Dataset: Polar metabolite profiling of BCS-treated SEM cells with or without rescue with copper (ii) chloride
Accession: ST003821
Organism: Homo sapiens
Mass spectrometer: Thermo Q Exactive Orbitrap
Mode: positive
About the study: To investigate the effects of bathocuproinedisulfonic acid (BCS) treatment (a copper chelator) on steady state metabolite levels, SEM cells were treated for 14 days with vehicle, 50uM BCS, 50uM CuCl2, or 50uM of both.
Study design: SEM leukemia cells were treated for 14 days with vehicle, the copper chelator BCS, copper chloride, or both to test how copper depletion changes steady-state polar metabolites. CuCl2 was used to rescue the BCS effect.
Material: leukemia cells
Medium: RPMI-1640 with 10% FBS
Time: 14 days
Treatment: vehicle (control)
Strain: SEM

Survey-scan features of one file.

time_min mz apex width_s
19.15 164.898 7.7e4 17
19.15 744.661 7.0e4 30
19.15 720.616 6.3e4 27
19.18 356.777 2.4e5 29
19.18 560.723 2.2e5 26
19.18 438.722 1.5e5 26
19.18 243.980 1.4e5 33
19.18 662.678 1.2e5 20
19.18 393.289 1.0e5 79
19.18 125.096 9.1e4 78
19.18 784.613 7.9e4 27
19.18 179.877 6.9e4 17
19.18 820.571 6.8e4 17
19.18 185.117 6.7e4 69
19.18 462.767 6.5e4 23
19.18 253.180 6.3e4 72
19.18 302.809 6.3e4 24
19.20 216.868 7.5e5 21
19.20 354.779 7.1e5 27
19.20 436.724 3.4e5 26
19.20 176.869 2.0e5 20
19.20 218.866 1.9e5 21
19.20 598.681 1.8e5 23
19.20 498.725 1.8e5 26
19.20 460.769 1.6e5 27
19.20 360.813 1.4e5 24
19.20 492.691 1.3e5 26
19.20 400.766 1.1e5 29
19.20 782.614 9.6e4 27
19.20 538.681 8.3e4 24
19.20 494.689 8.2e4 23
19.20 680.650 7.8e4 20
19.20 421.172 7.0e4 52
19.20 508.665 6.3e4 18
19.20 128.107 6.1e4 66
19.23 129.139 4.7e5 113
19.23 180.871 3.7e5 21
19.23 260.857 2.0e5 21
19.23 176.867 1.9e5 20
19.23 278.829 1.6e5 17
19.23 614.651 1.4e5 18
19.23 800.587 9.4e4 23
19.23 576.633 8.7e4 23
19.23 624.720 7.3e4 26
19.23 699.632 7.0e4 17
19.23 176.886 6.4e4 15
19.23 736.590 6.4e4 24
19.23 237.196 6.4e4 64
19.23 175.181 6.3e4 72
19.25 232.842 7.2e5 18
19.25 376.786 4.4e5 18
19.25 476.743 2.7e5 18
19.25 234.840 2.2e5 18
19.25 622.722 1.5e5 24
19.25 429.238 1.4e5 35
19.25 318.782 1.1e5 17
19.25 338.831 9.4e4 21
19.25 500.723 8.3e4 26
19.25 194.877 8.1e4 30
19.25 716.605 7.6e4 17
19.25 525.691 7.2e4 12
19.25 682.658 7.0e4 30
19.25 198.923 6.9e4 33
19.25 554.651 6.8e4 18
19.25 336.810 6.6e4 18
19.25 679.653 6.1e4 20
19.28 316.784 7.1e5 20
19.28 370.752 6.9e5 20
19.28 276.831 5.5e5 18
19.28 414.742 3.7e5 20
19.28 398.768 3.0e5 27
19.28 138.919 3.0e5 24
19.28 372.750 2.6e5 21
19.28 452.698 2.2e5 20
19.28 172.919 2.1e5 24
19.28 660.679 2.0e5 26
19.28 536.683 1.6e5 24
19.28 416.741 1.6e5 21
19.28 176.883 1.5e5 20
19.28 254.865 1.5e5 23
19.28 378.784 1.4e5 21
19.28 415.008 1.3e5 76
19.28 478.741 1.3e5 18
19.28 578.696 1.2e5 15
19.28 228.886 9.3e4 23
19.28 562.722 8.7e4 32
19.28 714.607 8.4e4 17
19.28 111.117 8.4e4 78
19.28 762.630 8.1e4 23
19.28 438.787 7.0e4 15
19.28 94.933 6.4e4 11
19.28 538.745 6.4e4 17
19.28 882.571 6.3e4 26
19.28 652.609 6.2e4 17
19.28 606.667 6.2e4 15
19.28 780.607 6.2e4 12
19.31 576.698 2.0e5 21
19.31 676.649 1.9e5 18
19.31 514.699 1.8e5 20
19.31 638.696 1.7e5 21
19.31 760.630 1.5e5 23
19.31 698.632 1.3e5 24
19.31 776.605 1.2e5 18
19.31 176.882 1.1e5 20
19.31 898.546 1.1e5 18
19.31 640.695 1.1e5 18
19.31 636.634 1.0e5 24
19.31 343.143 9.8e4 29
19.31 552.656 9.7e4 20
19.31 516.697 9.2e4 18
19.31 590.610 7.7e4 18
19.31 814.564 7.3e4 17
19.31 176.865 6.7e4 18
19.31 588.689 6.5e4 12
19.33 574.635 1.2e5 24
19.33 678.648 1.1e5 20
19.33 798.589 1.1e5 23
19.33 616.649 8.7e4 18
19.33 251.054 8.2e4 40
19.33 457.270 8.0e4 35
19.33 816.562 6.9e4 15
19.33 730.633 6.6e4 18
19.33 700.632 6.5e4 23
19.36 454.697 1.1e5 20
19.36 252.049 9.5e4 47
19.36 175.090 9.0e4 76
19.36 169.086 8.8e4 78
19.36 233.175 7.9e4 78
19.38 245.233 6.8e4 61
19.41 113.107 9.7e4 78
19.43 648.655 6.4e4 30
19.48 237.169 7.8e4 79
19.61 404.776 1.2e5 17
19.61 328.873 6.5e4 23
19.64 194.118 1.9e5 70
19.66 322.831 2.3e5 15
19.66 388.803 1.1e5 14
19.69 266.866 3.1e5 17
19.71 234.923 7.4e4 20
19.71 137.050 7.0e4 43
19.71 290.918 6.9e4 28
19.74 306.858 1.8e5 17
19.74 184.920 1.3e5 23
19.74 372.829 7.9e4 15
19.77 146.926 1.3e5 26
19.82 161.050 2.5e5 51
19.82 312.900 1.5e5 23
19.82 454.813 7.5e4 22
19.84 390.876 1.8e5 19
19.84 290.884 1.1e5 20
19.84 140.972 7.0e4 19
19.87 250.892 2.2e5 20
19.87 244.191 1.4e5 88
19.87 218.896 7.0e4 20
19.89 214.091 2.0e5 70
19.89 168.123 8.7e4 75
19.89 194.085 7.1e4 70
19.92 120.024 1.8e5 45
19.92 438.839 1.2e5 17
19.92 274.994 8.9e4 17
19.92 216.011 6.5e4 23
19.95 198.001 3.1e5 25
19.95 234.077 2.5e5 17
19.95 239.139 2.5e5 72
19.95 174.001 1.7e5 25
19.95 123.040 1.4e5 76
19.95 97.991 1.3e5 46
19.95 164.067 9.7e4 40
19.95 257.968 9.2e4 17
19.97 143.040 4.7e5 43
19.97 119.040 2.2e5 32
19.97 233.968 1.6e5 15
19.97 234.918 1.3e5 14
19.97 141.051 1.1e5 46
19.97 218.949 9.4e4 17
19.97 270.148 9.1e4 31
19.97 169.122 8.6e4 70
19.97 375.936 8.6e4 12
19.97 173.117 7.1e4 72
19.97 175.119 6.8e4 20
28.43 1061.644 1.5e5 34
28.45 1062.647 6.3e4 33
28.51 1043.612 8.5e4 25
28.53 1060.640 1.6e5 34
